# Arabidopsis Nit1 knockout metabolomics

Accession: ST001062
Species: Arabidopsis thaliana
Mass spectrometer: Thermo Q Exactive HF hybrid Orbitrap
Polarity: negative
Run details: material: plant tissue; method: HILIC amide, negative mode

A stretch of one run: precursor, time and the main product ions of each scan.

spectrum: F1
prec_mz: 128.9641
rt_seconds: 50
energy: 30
peak_list:
  56.979: 999
  84.974: 27
  111.094: 21
  128.964: 719

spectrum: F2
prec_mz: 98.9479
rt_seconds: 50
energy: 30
peak_list:
  82.953: 53
  98.948: 999

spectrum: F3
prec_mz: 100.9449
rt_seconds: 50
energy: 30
peak_list:
  84.950: 48
  100.945: 999

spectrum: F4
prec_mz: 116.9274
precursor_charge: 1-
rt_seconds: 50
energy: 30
peak_list:
  73.028: 7
  99.925: 152
  116.927: 999

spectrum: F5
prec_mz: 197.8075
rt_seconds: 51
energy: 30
peak_list:
  61.987: 19
  153.899: 19
  160.841: 333
  162.838: 937
  197.808: 999

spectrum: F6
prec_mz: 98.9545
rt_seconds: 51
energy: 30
peak_list:
  82.953: 47
  98.955: 999

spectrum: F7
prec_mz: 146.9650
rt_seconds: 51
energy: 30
peak_list:
  58.958: 51
  61.987: 999
  87.924: 95
  102.948: 310

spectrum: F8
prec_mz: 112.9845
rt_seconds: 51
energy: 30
peak_list:
  51.039: 885
  68.995: 999
  85.103: 906
  93.781: 765

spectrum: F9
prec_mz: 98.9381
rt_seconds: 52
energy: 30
peak_list:
  82.953: 999

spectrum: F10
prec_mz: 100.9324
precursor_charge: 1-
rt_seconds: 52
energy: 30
peak_list:
  84.950: 9
  100.932: 999

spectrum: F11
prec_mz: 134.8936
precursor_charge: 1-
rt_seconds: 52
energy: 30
peak_list:
  103.094: 17
  123.859: 20
  134.894: 999

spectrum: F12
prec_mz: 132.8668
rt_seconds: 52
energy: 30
peak_list:
  64.036: 14
  118.849: 16
  124.942: 17
  132.867: 999

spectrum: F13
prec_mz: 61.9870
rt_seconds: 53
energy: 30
peak_list:
  61.987: 999

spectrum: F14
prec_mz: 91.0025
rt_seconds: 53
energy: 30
peak_list:
  51.599: 274
  56.139: 227
  57.487: 264
  63.278: 252
  63.326: 238
  65.019: 213
  74.989: 999

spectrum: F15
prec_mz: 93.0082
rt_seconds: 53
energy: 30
peak_list:
  64.005: 28
  65.013: 369
  65.997: 108
  93.008: 999

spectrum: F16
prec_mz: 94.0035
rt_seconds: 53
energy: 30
peak_list:
  54.979: 67
  64.006: 74
  65.013: 321
  65.051: 56
  66.010: 130
  66.017: 999
  67.001: 155
  94.005: 745

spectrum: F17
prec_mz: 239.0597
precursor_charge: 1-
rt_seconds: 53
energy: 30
peak_list:
  91.021: 55
  223.028: 999

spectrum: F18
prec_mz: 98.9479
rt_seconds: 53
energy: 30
peak_list:
  82.953: 48
  98.948: 999

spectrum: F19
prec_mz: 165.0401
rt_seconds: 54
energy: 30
peak_list:
  93.000: 34
  117.928: 23
  121.029: 127
  149.009: 999
  165.041: 309

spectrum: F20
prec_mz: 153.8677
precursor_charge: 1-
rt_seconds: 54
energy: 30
peak_list:
  61.987: 17
  79.956: 50
  153.868: 999

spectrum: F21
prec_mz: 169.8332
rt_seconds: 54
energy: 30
peak_list:
  132.867: 316
  134.864: 999
  169.833: 385

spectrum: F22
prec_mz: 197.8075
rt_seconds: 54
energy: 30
peak_list:
  61.987: 18
  160.841: 317
  162.838: 838
  177.902: 17
  197.807: 999

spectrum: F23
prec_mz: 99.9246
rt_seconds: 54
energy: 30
peak_list:
  99.925: 999

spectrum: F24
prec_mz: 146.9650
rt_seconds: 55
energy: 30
peak_list:
  53.245: 41
  61.987: 999
  87.924: 90
  102.948: 301
  114.441: 47
  133.436: 45

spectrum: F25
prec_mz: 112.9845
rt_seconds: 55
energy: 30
peak_list:
  68.994: 897
  71.917: 902
  93.025: 999
  102.976: 971

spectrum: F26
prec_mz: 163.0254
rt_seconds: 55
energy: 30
peak_list:
  65.013: 999

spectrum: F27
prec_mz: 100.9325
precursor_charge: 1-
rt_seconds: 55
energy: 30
peak_list:
  99.925: 432
  100.932: 999

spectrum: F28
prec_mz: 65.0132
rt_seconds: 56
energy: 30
peak_list:
  64.005: 31
  65.013: 999

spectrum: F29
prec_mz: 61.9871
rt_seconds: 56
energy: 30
peak_list:
  61.987: 999

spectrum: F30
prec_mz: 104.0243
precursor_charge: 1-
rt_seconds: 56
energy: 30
peak_list:
  53.495: 224
  99.924: 441
  104.024: 999

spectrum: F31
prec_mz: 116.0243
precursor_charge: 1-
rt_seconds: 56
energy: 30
peak_list:
  65.013: 546
  89.013: 579
  116.024: 999

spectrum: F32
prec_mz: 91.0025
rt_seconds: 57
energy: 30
peak_list:
  50.002: 999
  64.018: 229

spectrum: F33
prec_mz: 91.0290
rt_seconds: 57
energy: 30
peak_list:
  50.002: 448
  64.018: 115
  91.029: 999

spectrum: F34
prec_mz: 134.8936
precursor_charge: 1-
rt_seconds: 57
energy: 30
peak_list:
  65.997: 7
  68.013: 29
  96.940: 5
  99.925: 8
  134.894: 999

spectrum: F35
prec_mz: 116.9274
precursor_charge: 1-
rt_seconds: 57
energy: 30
peak_list:
  99.925: 171
  116.927: 999

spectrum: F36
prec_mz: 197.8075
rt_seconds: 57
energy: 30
peak_list:
  160.841: 327
  162.838: 842
  197.808: 999

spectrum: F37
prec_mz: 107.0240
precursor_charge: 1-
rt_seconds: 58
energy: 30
peak_list:
  64.005: 70
  65.013: 999
  107.024: 758

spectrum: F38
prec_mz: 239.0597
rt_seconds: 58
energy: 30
peak_list:
  91.021: 60
  101.059: 40
  154.063: 191
  167.143: 57
  182.058: 32
  195.139: 670
  223.028: 999

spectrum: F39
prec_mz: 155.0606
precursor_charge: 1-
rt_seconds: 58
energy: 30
peak_list:
  76.828: 187
  81.590: 160
  89.665: 154
  155.061: 999

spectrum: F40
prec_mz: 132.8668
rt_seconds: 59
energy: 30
peak_list:
  51.702: 10
  132.867: 999

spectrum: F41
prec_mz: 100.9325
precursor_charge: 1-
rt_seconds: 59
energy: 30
peak_list:
  99.925: 452
  100.932: 999

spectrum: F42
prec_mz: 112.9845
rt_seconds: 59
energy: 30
peak_list:
  53.242: 724
  66.044: 726
  68.995: 999
  96.531: 785

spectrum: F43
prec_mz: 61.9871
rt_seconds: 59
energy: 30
peak_list:
  61.987: 999

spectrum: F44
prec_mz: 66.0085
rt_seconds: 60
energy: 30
peak_list:
  66.008: 999

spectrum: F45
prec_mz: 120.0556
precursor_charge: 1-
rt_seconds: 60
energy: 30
peak_list:
  61.987: 999
  65.013: 106
  79.029: 493
  101.123: 52
  120.055: 243

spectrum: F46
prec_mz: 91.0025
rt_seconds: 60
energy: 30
peak_list:
  50.002: 999
  64.018: 437
  88.018: 118

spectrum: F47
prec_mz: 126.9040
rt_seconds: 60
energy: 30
peak_list:
  126.881: 11
  126.904: 999
  126.926: 5

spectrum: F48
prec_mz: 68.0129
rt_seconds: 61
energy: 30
peak_list:
  50.002: 186
  65.997: 31
  68.013: 999

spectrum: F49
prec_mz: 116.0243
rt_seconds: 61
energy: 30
peak_list:
  65.013: 54
  89.013: 170
  99.925: 25
  116.024: 999

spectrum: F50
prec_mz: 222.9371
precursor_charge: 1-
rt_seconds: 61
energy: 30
peak_list:
  126.904: 999

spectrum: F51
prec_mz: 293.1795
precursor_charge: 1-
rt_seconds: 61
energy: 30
peak_list:
  96.959: 283
  193.159: 7
  293.180: 999
